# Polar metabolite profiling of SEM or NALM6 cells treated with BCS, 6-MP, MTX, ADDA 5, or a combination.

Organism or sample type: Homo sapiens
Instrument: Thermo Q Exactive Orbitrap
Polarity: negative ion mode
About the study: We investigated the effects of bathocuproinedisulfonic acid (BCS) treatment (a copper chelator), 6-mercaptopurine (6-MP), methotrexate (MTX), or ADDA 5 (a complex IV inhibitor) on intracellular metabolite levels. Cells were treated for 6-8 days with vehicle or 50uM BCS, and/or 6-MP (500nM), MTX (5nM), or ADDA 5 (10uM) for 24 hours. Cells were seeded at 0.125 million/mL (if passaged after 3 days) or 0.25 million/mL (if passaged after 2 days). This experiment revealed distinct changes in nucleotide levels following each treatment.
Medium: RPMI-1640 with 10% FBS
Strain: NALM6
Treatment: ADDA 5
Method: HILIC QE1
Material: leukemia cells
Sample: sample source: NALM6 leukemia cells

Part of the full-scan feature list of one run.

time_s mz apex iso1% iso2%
409 353.054 2.0e6 - -
409 369.014 2.0e6 16 -
409 305.033 1.9e6 - -
409 382.966 1.9e6 18 -
409 245.972 1.8e6 - -
409 276.988 1.8e6 - -
409 355.052 1.7e6 - -
409 249.043 1.7e6 - -
409 365.994 1.7e6 - -
409 229.987 1.5e6 - -
409 426.938 1.5e6 - -
409 431.078 1.4e6 - -
409 255.233 1.4e6 19 -
409 364.058 1.3e6 - -
409 367.069 1.3e6 - -
409 281.058 1.3e6 - -
409 233.031 1.3e6 - -
409 349.014 1.2e6 - -
409 275.014 1.1e6 - -
409 246.062 9.9e5 - -
409 376.050 9.7e5 - -
409 402.992 9.7e5 - -
409 345.075 8.7e5 - -
409 245.031 8.0e5 - -
409 293.177 7.9e5 - -
409 329.073 7.3e5 - -
409 373.071 7.3e5 - -
409 305.024 7.1e5 - -
409 348.056 7.0e5 - -
409 242.177 6.8e5 - -
409 349.058 6.4e5 - -
409 233.048 6.0e5 - -
409 291.073 5.7e5 - -
409 230.067 5.5e5 - -
409 328.014 5.5e5 - -
409 351.038 5.2e5 - -
409 248.974 5.1e5 - -
409 379.034 5.0e5 - -
409 351.012 5.0e5 - -
409 279.037 4.7e5 - -
409 321.064 4.6e5 - -
409 387.067 4.5e5 - -
409 353.009 4.4e5 - -
409 353.993 4.2e5 - -
409 366.074 4.2e5 - -
411 127.004 2.7e6 - -
411 109.041 2.6e6 - -
411 153.031 1.7e6 - -
413 88.988 1.9e6 - -
413 85.004 8.5e5 - -
413 82.030 8.4e5 - -
413 83.025 7.0e5 - -
413 322.981 5.7e5 - -
413 212.075 5.3e5 - -
413 74.025 5.0e5 - -
414 363.038 6.5e6 12 -
414 365.993 6.0e6 12 -
414 349.039 5.3e6 - -
414 101.025 5.3e6 - -
414 75.009 5.2e6 - -
414 291.053 5.1e6 5 43
414 245.044 4.9e6 6 14
414 369.014 4.7e6 - -
414 104.007 4.2e6 - -
414 321.045 4.0e6 16 11
414 313.024 3.9e6 9 17
414 364.991 3.6e6 - -
414 89.025 3.4e6 - -
414 316.991 3.2e6 9 8
414 355.052 3.1e6 13 -
414 229.959 3.0e6 - -
414 117.019 3.0e6 - -
414 142.999 2.7e6 - -
414 123.999 2.6e6 - -
414 365.054 2.6e6 - -
414 293.069 2.4e6 - -
414 245.972 2.4e6 - -
414 365.084 2.2e6 15 -
414 338.078 2.2e6 - -
414 262.062 2.2e6 - -
414 381.049 2.2e6 16 24
414 329.073 2.1e6 - -
414 353.054 2.0e6 14 -
414 350.976 2.0e6 - -
414 71.014 1.9e6 - -
414 382.965 1.9e6 - -
414 487.041 1.8e6 24 -
414 426.938 1.8e6 - -
414 277.038 1.7e6 - -
414 276.988 1.7e6 - -
414 418.996 1.7e6 - -
414 299.063 1.7e6 - -
414 229.977 1.7e6 - -
414 211.002 1.5e6 - -
414 351.055 1.5e6 - -
414 277.057 1.4e6 - -
414 431.077 1.3e6 30 -
414 174.041 1.2e6 - -
414 116.983 1.1e6 - -
414 290.057 1.1e6 - -
414 349.014 1.1e6 - -
414 318.083 1.1e6 - -
414 83.014 1.1e6 - -
414 305.033 1.1e6 - -
414 371.030 1.1e6 - -
414 515.036 1.1e6 - -
414 343.034 1.0e6 - -
414 378.049 1.0e6 - -
414 260.993 1.0e6 - -
414 295.013 9.9e5 - -
414 154.981 9.9e5 - -
414 123.015 9.2e5 - -
414 105.008 9.0e5 - -
414 157.012 9.0e5 - -
414 446.992 8.8e5 - -
414 367.070 8.7e5 - -
414 231.032 8.7e5 - -
414 247.027 8.6e5 - -
414 166.014 8.5e5 - -
414 373.948 8.5e5 - -
414 234.062 8.4e5 - -
414 123.009 8.4e5 - -
414 291.073 8.3e5 - -
414 185.987 8.1e5 - -
414 350.054 8.1e5 - -
414 459.046 7.9e5 - -
414 303.037 7.9e5 - -
414 348.056 7.7e5 - -
414 391.002 7.4e5 - -
414 189.041 7.3e5 - -
414 293.176 7.1e5 - -
414 353.019 6.8e5 - -
414 664.119 6.8e5 37 -
414 148.033 6.8e5 - -
414 305.024 6.2e5 - -
414 352.058 6.0e5 - -
414 200.998 6.0e5 - -
414 298.003 5.8e5 - -
414 328.014 5.7e5 - -
414 330.047 5.7e5 - -
414 275.998 5.6e5 - -
414 563.950 5.4e5 - -
414 273.977 5.3e5 - -
414 333.028 5.3e5 - -
414 258.023 5.2e5 - -
414 393.050 5.1e5 - -
414 394.009 5.1e5 - -
414 138.968 5.0e5 - -
414 76.970 5.0e5 - -
414 157.124 5.0e5 - -
414 302.053 4.9e5 - -
414 351.003 4.9e5 - -
414 377.994 4.8e5 - -
414 351.013 4.8e5 - -
414 383.065 4.5e5 - -
414 261.967 4.4e5 - -
414 232.974 4.4e5 - -
414 377.034 4.3e5 - -
414 247.064 4.3e5 - -
414 275.022 4.3e5 - -
416 135.037 9.8e5 - -
417 76.988 1.4e6 - -
417 174.017 1.1e6 - -
417 118.027 8.5e5 - -
422 278.057 6.4e6 - -
432 154.981 5.2e5 - -
432 108.022 4.5e5 - -
432 200.998 4.4e5 - -
433 94.981 5.3e6 - -
433 250.985 3.9e6 11 10
433 154.999 3.0e6 - -
433 169.992 2.9e6 - -
433 281.052 2.9e6 12 -
433 88.004 2.7e6 - -
433 138.986 1.9e6 - -
433 135.036 1.2e6 - -
433 167.005 1.1e6 - -
433 152.989 1.1e6 - -
433 189.021 1.1e6 - -
433 350.976 8.7e5 - -
433 142.981 8.5e5 - -
433 337.041 8.4e5 - -
433 126.020 8.1e5 - -
433 122.025 8.1e5 - -
433 100.040 7.5e5 - -
433 136.040 6.3e5 - -
433 311.063 6.3e5 - -
433 129.031 6.3e5 - -
433 148.033 6.0e5 - -
433 123.009 5.9e5 - -
433 343.052 5.3e5 - -
433 168.013 5.2e5 - -
433 86.025 4.9e5 - -
433 152.036 4.7e5 - -
433 183.013 4.7e5 - -
433 202.036 4.4e5 - -
433 169.008 4.2e5 - -
433 123.015 4.2e5 - -
433 74.025 4.2e5 - -
433 114.056 4.1e5 - -
435 105.019 7.4e6 - -
435 88.988 1.9e6 - -
437 133.014 5.5e6 - -
437 337.042 4.1e6 16 -
437 101.024 3.9e6 - -
437 71.014 3.5e6 - -
437 281.052 3.0e6 12 -
437 111.009 2.8e6 - -
437 145.006 1.5e6 - -
437 116.983 1.2e6 - -
437 85.030 1.2e6 - -
437 83.014 1.1e6 - -
437 118.015 9.3e5 - -
437 279.037 8.4e5 - -
437 102.020 8.2e5 - -
437 355.052 6.8e5 - -
437 72.993 6.5e5 - -
437 174.013 5.4e5 - -
437 179.020 5.3e5 - -
437 83.025 5.3e5 - -
437 76.970 5.2e5 - -
437 130.999 4.4e5 - -
438 99.009 7.5e6 4 -
438 317.033 6.6e6 10 5
438 351.038 6.2e6 7 -
438 182.010 6.1e6 - -
438 289.038 5.9e6 9 -
438 180.991 4.6e6 - -
438 345.028 4.6e6 12 -
438 323.043 4.4e6 11 9
438 106.996 4.1e6 - -
438 190.036 3.2e6 - -
438 313.018 3.2e6 20 -
438 335.017 3.1e6 13 11
438 160.991 3.1e6 - -
438 158.994 2.9e6 - -
438 127.004 2.8e6 - -
438 333.028 2.6e6 10 -
438 362.042 2.6e6 - -
438 305.016 2.4e6 - -
438 209.031 2.3e6 - -
438 277.057 2.2e6 - -
438 214.997 2.2e6 - -
438 259.985 2.2e6 - -
438 226.997 2.1e6 - -
438 305.033 2.0e6 9 58
438 175.025 2.0e6 - -
438 117.019 1.9e6 - -
438 112.988 1.8e6 - -
438 331.029 1.8e6 - -
438 151.994 1.7e6 - -
438 364.992 1.7e6 - -
438 316.036 1.6e6 - -
438 229.977 1.6e6 - -
438 381.049 1.6e6 - -
438 96.970 1.6e6 - -
438 288.041 1.6e6 - -
438 353.054 1.6e6 - -
438 365.054 1.6e6 13 -
438 261.062 1.5e6 - -
438 182.988 1.5e6 - -
438 350.042 1.5e6 - -
438 110.991 1.4e6 - -
438 181.992 1.4e6 - -
438 364.042 1.4e6 - -
438 249.062 1.3e6 - -
438 262.057 1.3e6 - -
438 263.058 1.3e6 - -
438 222.992 1.3e6 - -
438 247.046 1.2e6 - -
438 206.031 1.2e6 - -
438 170.010 1.2e6 - -
438 174.041 1.2e6 - -
438 382.966 1.2e6 21 -
438 426.938 1.2e6 - -
438 322.047 1.1e6 - -
438 276.988 1.1e6 - -
438 255.233 1.1e6 - -
438 110.025 1.1e6 - -
438 229.959 1.0e6 - -
438 319.048 1.0e6 - -
438 323.063 1.0e6 - -
438 259.978 9.3e5 27 -
438 140.983 8.8e5 - -
438 119.035 8.8e5 - -
438 168.984 8.7e5 - -
438 303.034 8.7e5 - -
438 332.032 8.5e5 - -
438 350.975 8.4e5 - -
438 310.998 8.3e5 - -
438 184.025 8.2e5 - -
438 141.020 8.2e5 - -
438 208.986 8.1e5 - -
438 684.958 8.1e5 - -
438 235.046 7.7e5 - -
438 245.972 7.5e5 - -
438 275.002 7.3e5 - -
438 302.053 7.2e5 - -
438 263.041 6.9e5 - -
438 177.041 6.8e5 - -
438 229.986 6.8e5 - -
438 156.030 6.8e5 - -
438 245.031 6.7e5 - -
438 185.987 6.6e5 - -
438 216.993 6.5e5 - -
438 348.057 6.4e5 29 60
438 292.068 6.3e5 - -
438 349.023 6.1e5 - -
438 228.994 6.0e5 - -
438 340.968 5.9e5 - -
438 380.987 5.7e5 - -
438 259.046 5.6e5 - -
438 275.041 5.6e5 - -
438 260.993 5.5e5 - -
438 118.999 5.5e5 - -
438 275.014 5.3e5 - -
438 139.999 5.3e5 - -
438 160.025 5.0e5 - -
438 277.038 5.0e5 - -
438 201.041 4.9e5 - -
438 239.004 4.9e5 - -
438 304.037 4.8e5 - -
438 114.020 4.8e5 - -
438 276.073 4.6e5 - -
438 232.047 4.6e5 - -
438 231.051 4.5e5 - -
438 95.980 4.5e5 - -
438 378.050 4.5e5 - -
438 563.949 4.5e5 - -
438 230.067 4.4e5 - -
438 293.176 4.3e5 - -
438 321.066 4.3e5 - -
438 259.057 4.2e5 - -
438 283.265 4.2e5 - -
438 204.015 4.2e5 - -
438 357.058 4.2e5 - -
438 359.024 4.1e5 - -
438 267.008 4.1e5 - -
446 180.991 7.2e6 - -
446 103.004 4.9e6 - -
446 337.042 4.8e6 - -
446 197.808 4.5e6 - -
446 379.033 3.8e6 8 5
446 299.022 3.7e6 - -
446 123.999 3.5e6 - -
446 320.063 3.2e6 11 -
446 145.024 2.5e6 - -
446 226.997 2.4e6 - -
446 362.042 2.3e6 - -
446 333.028 2.1e6 - -
446 202.973 2.0e6 - -
446 277.057 1.9e6 - -
446 305.016 1.9e6 - -
446 190.036 1.9e6 - -
446 106.996 1.7e6 - -
446 365.054 1.7e6 - -
446 316.068 1.6e6 - -
446 344.031 1.5e6 - -
446 133.015 1.5e6 - -
446 315.017 1.5e6 2 -
446 222.992 1.5e6 - -
446 361.023 1.4e6 - -
446 209.031 1.3e6 - -
446 155.993 1.2e6 - -
446 229.977 1.1e6 - -
446 306.052 1.1e6 - -
446 349.023 1.1e6 - -
446 249.026 1.0e6 - -
446 247.046 9.9e5 - -
446 298.026 9.7e5 - -
446 138.986 9.4e5 - -
446 283.987 9.3e5 - -
446 151.994 8.7e5 - -
446 378.037 8.3e5 - -
446 170.010 8.2e5 - -
446 288.041 8.1e5 - -
446 130.015 7.7e5 - -
446 83.014 7.4e5 - -
446 273.073 7.2e5 - -
446 249.062 7.1e5 - -
446 123.009 6.9e5 - -
446 199.991 6.8e5 - -
446 332.031 6.6e5 - -
446 245.972 6.2e5 - -
446 297.023 6.1e5 - -
446 292.068 6.0e5 - -
446 297.006 5.9e5 - -
446 204.970 5.8e5 - -
446 302.052 5.8e5 - -
446 375.999 5.8e5 - -
446 232.047 5.7e5 - -
446 174.041 5.7e5 - -
446 367.033 5.6e5 - -
446 409.044 5.5e5 - -
446 281.052 5.3e5 - -
446 321.002 5.3e5 - -
446 138.002 5.2e5 - -
446 184.025 5.2e5 - -
446 269.880 5.1e5 - -
446 269.012 5.1e5 - -
